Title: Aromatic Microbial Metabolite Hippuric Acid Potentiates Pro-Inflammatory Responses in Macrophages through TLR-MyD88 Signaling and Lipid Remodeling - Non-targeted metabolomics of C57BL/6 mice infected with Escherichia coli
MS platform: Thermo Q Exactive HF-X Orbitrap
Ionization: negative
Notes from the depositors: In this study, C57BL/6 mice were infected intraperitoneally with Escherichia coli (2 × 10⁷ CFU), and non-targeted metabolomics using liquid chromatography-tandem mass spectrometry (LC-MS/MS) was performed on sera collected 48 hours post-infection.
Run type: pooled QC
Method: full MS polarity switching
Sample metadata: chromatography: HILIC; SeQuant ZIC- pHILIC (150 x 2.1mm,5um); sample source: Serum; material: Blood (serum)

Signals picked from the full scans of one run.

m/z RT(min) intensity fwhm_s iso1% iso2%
377.2699 1.85 2.4e6 13 24 -
490.2945 1.85 1.8e6 18 36 -
423.2521 1.85 1.1e6 12 24 -
555.3144 1.85 7.8e5 10 - -
540.3102 1.85 6.4e5 13 - -
145.0829 1.85 6.2e5 15 - -
226.0074 1.85 6.1e5 11 - -
504.3101 1.85 5.8e5 15 - -
564.3311 1.85 5.6e5 13 - -
447.2884 1.85 5.6e5 12 - -
137.0242 1.85 5.1e5 6 - -
421.2367 1.85 4.9e5 17 - -
102.3112 1.85 4.9e5 12 - -
178.5811 1.85 4.9e5 10 - -
542.3466 1.85 4.9e5 10 - -
267.1240 1.85 4.8e5 10 - -
181.0272 1.85 4.4e5 15 - -
133.0582 1.85 4.3e5 7 - -
214.1086 1.85 4.3e5 12 - -
108.3103 1.85 3.4e5 17 - -
574.3157 1.85 3.0e5 16 - -
440.2182 1.85 2.9e5 12 - -
139.3338 1.85 2.6e5 11 - -
69.8156 1.85 2.5e5 16 - -
277.1084 1.85 2.2e5 11 - -
226.9880 1.85 2.2e5 7 - -
437.2855 1.85 2.1e5 10 - -
145.5870 1.85 2.1e5 11 - -
145.3339 1.85 2.0e5 6 - -
225.0077 1.87 3.9e6 12 - -
281.2411 1.87 1.1e6 9 - -
202.1085 1.87 1.1e6 9 - -
139.0829 1.87 9.1e5 12 - -
139.0846 1.87 7.2e5 12 - -
147.0662 1.87 6.0e5 10 - -
154.0873 1.87 5.5e5 38 - -
102.3101 1.87 5.4e5 12 - -
140.0842 1.87 4.5e5 13 - -
254.1163 1.87 4.4e5 10 - -
227.0045 1.87 3.6e5 11 - -
108.8142 1.87 2.8e5 17 - -
184.0979 1.87 2.6e5 7 - -
201.0768 1.87 2.5e5 15 - -
68.9957 1.87 2.4e5 10 - -
178.0332 1.87 2.1e5 8 - -
152.9958 1.89 3.3e6 15 - -
578.3111 1.89 9.5e5 9 - -
550.3160 1.89 9.4e5 15 32 -
236.0930 1.89 9.2e5 7 - -
540.3311 1.89 8.6e5 10 - -
377.1973 1.89 7.4e5 11 - -
151.0400 1.89 5.7e5 13 - -
164.0353 1.89 4.3e5 9 - -
265.1811 1.89 4.1e5 8 - -
163.0166 1.89 3.7e5 16 - -
506.3254 1.89 3.4e5 16 - -
491.2419 1.89 3.0e5 12 - -
149.0243 1.89 2.7e5 4 - -
167.0115 1.89 2.0e5 11 - -
139.0070 1.91 2.7e6 10 - -
554.3108 1.91 2.5e6 10 - -
407.2208 1.91 2.3e6 10 19 -
165.0556 1.91 1.9e6 7 - -
419.2573 1.91 1.6e6 12 - -
204.0666 1.91 1.4e6 7 - -
183.0667 1.91 1.2e6 11 - -
134.0842 1.91 5.2e5 7 - -
269.1759 1.91 5.1e5 9 - -
309.1711 1.91 4.8e5 9 - -
431.2200 1.91 4.7e5 11 - -
139.0764 1.91 4.4e5 11 - -
381.2049 1.91 4.4e5 7 - -
395.2205 1.91 4.1e5 8 - -
538.3157 1.91 3.7e5 15 - -
108.3114 1.91 3.3e5 12 - -
347.2229 1.91 3.3e5 9 - -
217.1082 1.91 3.1e5 15 - -
462.2628 1.91 3.1e5 6 - -
363.2310 1.91 3.0e5 11 - -
421.2730 1.91 2.8e5 11 - -
96.9600 1.91 2.7e5 12 - -
128.0842 1.93 3.0e6 4 - -
167.0201 1.93 2.3e6 6 - -
257.1760 1.93 1.8e6 6 - -
135.0451 1.93 1.3e6 6 - -
415.1976 1.93 1.1e6 6 - -
542.3111 1.93 7.3e5 9 - -
144.0454 1.93 6.2e5 8 - -
137.0008 1.93 5.5e5 13 - -
130.0872 1.93 4.9e5 6 - -
255.2413 1.93 4.8e5 6 - -
183.0332 1.93 4.6e5 8 - -
281.2585 1.93 4.3e5 4 - -
196.0252 1.93 4.2e5 38 - -
216.1241 1.93 3.4e5 12 - -
335.2230 1.93 3.3e5 10 - -
222.0265 1.93 3.1e5 4 - -
225.0253 1.93 2.4e5 7 - -
533.0210 1.93 2.4e5 8 - -
166.0511 1.93 2.3e5 57 - -
146.0247 1.93 2.3e5 7 - -
127.0764 1.94 1.8e6 4 - -
245.0073 1.94 1.7e6 6 - -
190.1449 1.94 1.4e6 6 - -
477.7395 1.94 1.2e6 4 - -
159.0662 1.94 8.5e5 4 - -
425.2315 1.94 8.5e5 4 - -
528.2948 1.94 7.4e5 8 - -
143.0713 1.94 7.3e5 7 - -
451.2468 1.94 6.0e5 16 - -
215.0926 1.94 5.0e5 7 - -
168.9994 1.94 4.9e5 6 - -
171.0662 1.94 4.6e5 10 - -
267.1603 1.94 4.0e5 6 - -
97.0658 1.94 3.5e5 4 - -
363.2178 1.94 3.4e5 7 - -
127.0400 1.94 2.9e5 12 - -
157.0505 1.94 2.7e5 7 - -
245.1030 1.94 2.6e5 7 - -
297.1529 1.94 2.5e5 8 - -
453.2625 1.94 2.3e5 6 - -
85.0295 1.96 3.5e6 4 - -
156.0666 1.96 2.1e6 3 - -
73.0294 1.96 2.0e6 3 - -
140.0812 1.96 1.8e6 3 - -
144.0665 1.96 1.6e6 3 - -
93.0013 1.96 1.5e6 4 - -
179.0115 1.96 1.3e6 4 - -
255.1604 1.96 9.9e5 4 - -
251.1289 1.96 8.9e5 4 - -
201.1134 1.96 7.0e5 6 - -
173.0455 1.96 6.5e5 4 - -
92.0216 1.96 4.4e5 3 - -
187.0611 1.96 2.3e5 10 - -
75.0087 1.98 4.3e6 4 - -
188.0928 1.98 1.5e6 8 - -
161.0455 1.98 2.5e5 19 - -
169.0982 2.00 2.6e6 10 7 -
174.9566 2.00 8.6e5 7 - -
102.0560 2.00 7.5e5 19 - -
147.0298 2.00 3.3e5 8 - -
154.0370 2.00 3.1e5 28 - -
123.0216 2.00 2.9e5 8 - -
123.9020 2.00 2.9e5 8 - -
188.9863 2.02 3.5e6 4 - -
170.9969 2.02 6.2e5 13 - -
128.0352 2.02 4.4e5 51 - -
137.9866 2.02 2.5e5 13 - -
242.1036 2.02 2.5e5 8 - -
140.0716 2.02 2.0e5 7 - -
100.9855 2.04 2.8e5 28 - -
98.9668 2.04 2.3e5 12 - -
172.9578 2.07 2.3e5 15 - -
188.9863 2.13 4.3e6 7 - -
84.0091 2.17 2.3e6 56 6 -
75.0034 2.21 1.7e6 4 - -
74.9965 2.21 5.6e5 7 - -
85.9996 2.24 4.8e5 49 - -
103.9989 2.32 2.6e5 50 - -
204.9811 2.32 2.5e5 25 - -
255.2404 2.39 3.3e5 9 - -
167.0375 2.39 3.0e5 13 - -
330.2522 2.39 2.1e5 20 - -
138.0196 2.41 3.0e6 65 - -
347.2103 2.41 4.7e5 26 - -
183.0669 2.41 2.2e5 27 - -
435.2425 2.41 2.2e5 9 - -
116.0797 2.41 2.0e5 40 - -
228.2050 2.43 1.0e6 28 - -
283.2556 2.43 7.7e5 27 - -
75.0185 2.43 4.1e5 28 - -
296.0995 2.43 2.3e5 38 - -
143.1076 2.45 3.1e6 67 - -
75.0035 2.45 1.4e6 6 - -
75.0142 2.45 1.3e6 4 - -
224.0281 2.45 3.3e5 22 - -
309.2800 2.47 7.5e5 31 - -
307.2644 2.47 5.9e5 21 - -
223.1704 2.47 5.6e5 27 - -
237.1497 2.47 3.7e5 19 - -
285.2711 2.47 3.2e5 28 - -
331.2644 2.47 2.5e5 29 - -
112.9855 2.49 3.6e6 15 - -
277.2174 2.49 3.3e6 32 20 10
254.2208 2.49 2.1e6 30 23 -
328.2364 2.49 1.5e6 29 - -
460.2597 2.49 1.2e6 19 - -
241.2174 2.49 1.2e6 39 - -
301.2173 2.49 8.9e5 32 29 -
304.2364 2.49 6.8e5 31 - -
108.9961 2.49 5.0e5 41 - -
281.2580 2.49 3.6e5 9 - -
291.1967 2.49 3.5e5 26 - -
69.8098 2.49 3.1e5 30 - -
255.2409 2.49 3.0e5 8 - -
278.2251 2.49 2.2e5 34 - -
109.0294 2.49 2.1e5 22 - -
241.0566 2.49 2.0e5 31 - -
305.2487 2.50 9.3e5 22 23 -
343.2279 2.50 8.3e5 32 - -
